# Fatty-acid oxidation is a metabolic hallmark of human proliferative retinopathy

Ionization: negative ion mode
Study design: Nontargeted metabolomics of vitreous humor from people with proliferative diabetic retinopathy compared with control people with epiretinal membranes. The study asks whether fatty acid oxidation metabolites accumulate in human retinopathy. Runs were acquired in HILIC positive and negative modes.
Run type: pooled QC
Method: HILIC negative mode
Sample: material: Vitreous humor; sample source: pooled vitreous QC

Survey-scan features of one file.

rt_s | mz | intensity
161 | 202.054 | 1.8e5
161 | 124.122 | 1.4e5
162 | 116.068 | 4.8e5
162 | 175.036 | 3.1e5
162 | 211.065 | 4.8e5
162 | 416.270 | 3.6e5
162 | 175.037 | 3.4e5
162 | 337.205 | 1.5e5
163 | 130.087 | 9.1e5
163 | 296.135 | 7.1e5
163 | 141.011 | 5.0e5
163 | 304.053 | 3.6e5
163 | 195.051 | 3.3e5
163 | 233.047 | 2.1e5
163 | 271.085 | 1.3e6
163 | 356.175 | 3.7e5
163 | 390.255 | 3.1e5
163 | 117.069 | 2.8e5
163 | 493.318 | 2.4e5
163 | 212.061 | 2.2e5
163 | 291.102 | 2.2e5
163 | 263.107 | 1.8e5
163 | 136.991 | 1.5e5
163 | 476.291 | 1.4e5
163 | 255.133 | 1.4e6
163 | 113.022 | 1.1e6
163 | 220.065 | 2.8e5
163 | 138.020 | 1.5e5
164 | 156.064 | 3.4e5
164 | 85.164 | 2.2e5
164 | 167.454 | 1.8e5
164 | 277.227 | 1.5e5
164 | 280.078 | 6.3e5
164 | 212.083 | 5.0e5
164 | 314.104 | 2.3e5
164 | 581.371 | 1.6e5
164 | 212.086 | 5.4e5
164 | 568.388 | 3.3e5
164 | 175.051 | 2.5e5
164 | 238.067 | 2.3e5
164 | 310.133 | 1.7e5
165 | 113.022 | 1.3e6
165 | 257.070 | 5.4e5
165 | 362.081 | 3.3e5
165 | 256.136 | 1.8e5
165 | 94.981 | 1.3e6
165 | 170.080 | 1.3e6
165 | 353.213 | 1.3e6
165 | 184.059 | 1.1e6
165 | 201.049 | 3.3e5
165 | 463.307 | 3.1e5
165 | 582.403 | 2.7e5
165 | 459.312 | 1.8e5
165 | 549.343 | 1.6e5
165 | 307.195 | 1.5e5
165 | 448.260 | 1.5e5
165 | 320.071 | 1.5e5
165 | 244.065 | 3.1e5
165 | 434.300 | 2.5e5
165 | 551.359 | 2.5e5
165 | 197.037 | 2.0e5
165 | 497.313 | 1.9e5
166 | 334.144 | 1.8e5
166 | 243.031 | 1.4e5
166 | 556.388 | 1.4e5
166 | 99.006 | 1.4e6
166 | 100.497 | 2.4e5
166 | 112.986 | 2.1e5
166 | 214.082 | 3.9e5
166 | 191.000 | 1.6e5
167 | 461.292 | 1.6e5
167 | 71.014 | 1.5e5
167 | 391.238 | 1.5e5
167 | 114.056 | 8.5e5
167 | 119.017 | 7.8e5
167 | 293.180 | 5.4e5
167 | 178.087 | 2.4e5
167 | 435.276 | 2.4e5
167 | 289.073 | 1.7e5
167 | 444.084 | 1.5e5
167 | 99.006 | 1.6e6
167 | 414.255 | 2.5e5
167 | 418.249 | 1.8e5
167 | 102.056 | 6.5e5
168 | 306.149 | 1.5e5
168 | 94.981 | 8.9e5
168 | 537.343 | 2.9e5
168 | 499.328 | 2.9e5
168 | 481.318 | 2.1e5
168 | 431.281 | 1.4e5
168 | 100.934 | 6.6e5
168 | 494.302 | 4.4e5
168 | 475.307 | 2.1e5
168 | 194.053 | 4.1e5
168 | 450.295 | 1.4e5
169 | 176.984 | 5.0e5
169 | 267.091 | 2.6e5
169 | 175.051 | 2.1e5
169 | 482.302 | 2.0e5
169 | 432.265 | 1.9e5
169 | 510.296 | 1.5e5
169 | 141.001 | 1.5e5
169 | 420.265 | 2.0e5
169 | 141.003 | 1.4e5
169 | 406.250 | 2.0e5
170 | 467.302 | 2.3e5
170 | 299.117 | 8.2e5
170 | 208.069 | 7.5e5
170 | 141.009 | 7.1e5
170 | 194.057 | 5.5e5
170 | 508.317 | 2.8e5
170 | 526.346 | 1.8e5
170 | 83.011 | 1.9e5
170 | 439.307 | 1.5e5
170 | 242.176 | 1.4e5
170 | 506.302 | 1.8e5
170 | 115.059 | 1.7e5
170 | 235.018 | 1.5e5
171 | 225.080 | 4.0e5
171 | 251.132 | 2.2e5
171 | 171.139 | 1.9e5
171 | 73.029 | 1.9e5
171 | 169.017 | 3.6e5
171 | 492.286 | 2.5e5
171 | 102.056 | 1.4e6
171 | 512.331 | 2.8e5
171 | 331.000 | 2.6e5
171 | 317.021 | 2.3e5
171 | 489.284 | 1.8e5
171 | 157.012 | 1.8e5
171 | 475.307 | 1.5e5
171 | 334.145 | 1.5e5
171 | 535.327 | 1.4e5
172 | 278.062 | 2.3e5
172 | 360.066 | 2.0e5
172 | 413.004 | 1.8e5
172 | 348.066 | 1.6e5
172 | 196.059 | 1.5e6
172 | 339.200 | 3.5e5
172 | 303.005 | 2.5e5
172 | 385.009 | 2.5e5
172 | 246.981 | 2.2e5
172 | 142.023 | 3.9e5
172 | 442.069 | 1.4e5
173 | 248.997 | 1.4e5
173 | 250.145 | 1.6e6
173 | 197.063 | 1.6e5
174 | 212.067 | 4.0e5
174 | 432.265 | 1.4e5
174 | 212.086 | 4.5e5
174 | 467.012 | 1.6e5
174 | 325.185 | 6.2e5
174 | 297.148 | 1.8e5
175 | 387.228 | 3.3e5
175 | 197.068 | 2.6e5
175 | 305.225 | 1.2e6
175 | 486.315 | 1.7e5
176 | 127.051 | 4.6e5
176 | 122.022 | 3.0e5
176 | 311.169 | 5.1e5
176 | 119.035 | 1.9e5
176 | 495.006 | 1.6e5
176 | 399.024 | 1.6e5
176 | 304.170 | 1.6e5
177 | 328.985 | 1.7e5
177 | 383.234 | 1.5e5
177 | 195.025 | 4.5e5
177 | 108.996 | 4.0e5
177 | 297.153 | 1.9e5
177 | 506.301 | 1.7e5
177 | 209.055 | 3.3e5
177 | 434.300 | 2.5e5
177 | 554.372 | 1.5e5
177 | 492.286 | 2.8e5
177 | 691.388 | 2.0e5
177 | 161.046 | 1.7e5
177 | 592.029 | 1.5e5
178 | 83.011 | 1.9e5
178 | 116.972 | 1.9e5
178 | 278.031 | 1.9e5
178 | 150.040 | 1.8e5
178 | 149.047 | 1.7e5
178 | 142.022 | 6.0e5
178 | 394.054 | 3.7e5
179 | 143.991 | 2.6e5
179 | 456.017 | 2.1e5
179 | 558.061 | 1.6e5
179 | 141.027 | 8.2e5
179 | 136.992 | 1.6e5
179 | 312.050 | 4.4e5
179 | 476.056 | 2.5e5
179 | 130.944 | 1.6e5
179 | 227.202 | 1.6e5
179 | 231.050 | 2.8e5
180 | 232.043 | 1.6e5
180 | 673.377 | 1.6e5
180 | 82.003 | 2.2e5
180 | 212.065 | 4.5e5
180 | 220.065 | 1.6e5
181 | 299.006 | 3.0e5
